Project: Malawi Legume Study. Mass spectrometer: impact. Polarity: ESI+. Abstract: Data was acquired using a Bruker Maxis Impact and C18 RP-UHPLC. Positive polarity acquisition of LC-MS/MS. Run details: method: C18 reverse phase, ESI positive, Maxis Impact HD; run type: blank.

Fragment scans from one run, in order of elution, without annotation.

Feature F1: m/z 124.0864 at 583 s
{"mz_array": [83.060, 124.086], "intensity_array": [1, 100]}

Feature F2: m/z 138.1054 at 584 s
{"mz_array": [98.073, 110.072], "intensity_array": [100, 95]}

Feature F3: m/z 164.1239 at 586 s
{"mz_array": [83.059, 84.044, 94.071, 96.055, 105.034, 122.097, 123.089, 124.088, 125.065, 125.083, 135.092, 146.096, 148.087, 149.088], "intensity_array": [21, 4, 6, 4, 7, 8, 5, 100, 7, 16, 3, 3, 31, 11]}

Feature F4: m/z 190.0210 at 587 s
{"mz_array": [87.976, 104.007, 107.058, 122.018, 123.026, 123.084, 124.962, 128.062, 144.982, 147.091, 148.010, 148.088, 149.079, 149.110, 164.989, 165.987, 170.220, 175.985], "intensity_array": [49, 29, 18, 46, 27, 28, 26, 19, 16, 18, 29, 31, 44, 25, 20, 100, 17, 28]}

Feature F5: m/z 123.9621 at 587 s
{"mz_array": [83.061, 107.058, 121.968, 123.964], "intensity_array": [7, 2, 2, 100]}

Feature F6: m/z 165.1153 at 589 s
{"mz_array": [83.061, 84.046, 107.055, 108.056, 122.081, 123.074, 124.087, 125.082, 125.109, 126.065, 132.951, 147.063, 148.087, 149.080, 151.010, 152.967, 163.101, 165.114], "intensity_array": [16, 5, 4, 3, 3, 3, 100, 18, 4, 3, 3, 3, 30, 9, 3, 3, 3, 96]}

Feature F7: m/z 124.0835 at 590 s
{"mz_array": [83.061, 121.964, 124.086], "intensity_array": [2, 1, 100]}

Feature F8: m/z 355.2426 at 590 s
{"mz_array": [82.929, 135.118, 162.994, 171.115, 181.084, 183.061, 269.149, 273.893, 286.111, 293.181, 311.113, 312.082, 313.174, 341.125, 341.212, 353.169, 353.266, 353.344], "intensity_array": [22, 29, 19, 26, 23, 25, 17, 31, 16, 22, 21, 22, 41, 20, 26, 32, 100, 16]}

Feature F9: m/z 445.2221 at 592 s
{"mz_array": [134.051, 157.020, 179.065, 233.055, 242.925, 289.122, 305.149, 315.089, 333.111, 375.232, 389.166, 399.229, 442.325, 443.071, 443.173, 443.293, 443.337, 443.505], "intensity_array": [5, 5, 10, 8, 7, 6, 6, 6, 12, 7, 21, 18, 5, 6, 6, 15, 100, 6]}

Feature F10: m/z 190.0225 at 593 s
{"mz_array": [87.977, 104.006, 105.002, 109.060, 121.074, 121.966, 122.020, 122.058, 124.959, 134.069, 146.092, 148.046, 148.085, 165.990, 172.088, 173.109, 174.121, 175.101], "intensity_array": [89, 100, 55, 36, 36, 35, 45, 26, 33, 33, 34, 28, 56, 62, 49, 34, 31, 27]}

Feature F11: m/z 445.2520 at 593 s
{"mz_array": [153.093, 165.119, 177.030, 259.034, 265.008, 299.144, 308.964, 315.103, 316.105, 333.094, 333.124, 337.103, 371.159, 389.166, 442.218, 443.213, 443.252, 443.333], "intensity_array": [13, 9, 12, 10, 10, 8, 11, 8, 9, 8, 8, 12, 9, 23, 7, 14, 13, 100]}

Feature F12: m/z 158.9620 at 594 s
{"mz_array": [90.977, 91.981, 114.031, 117.058, 121.963, 131.962, 135.981, 150.979], "intensity_array": [100, 5, 7, 7, 10, 5, 6, 6]}
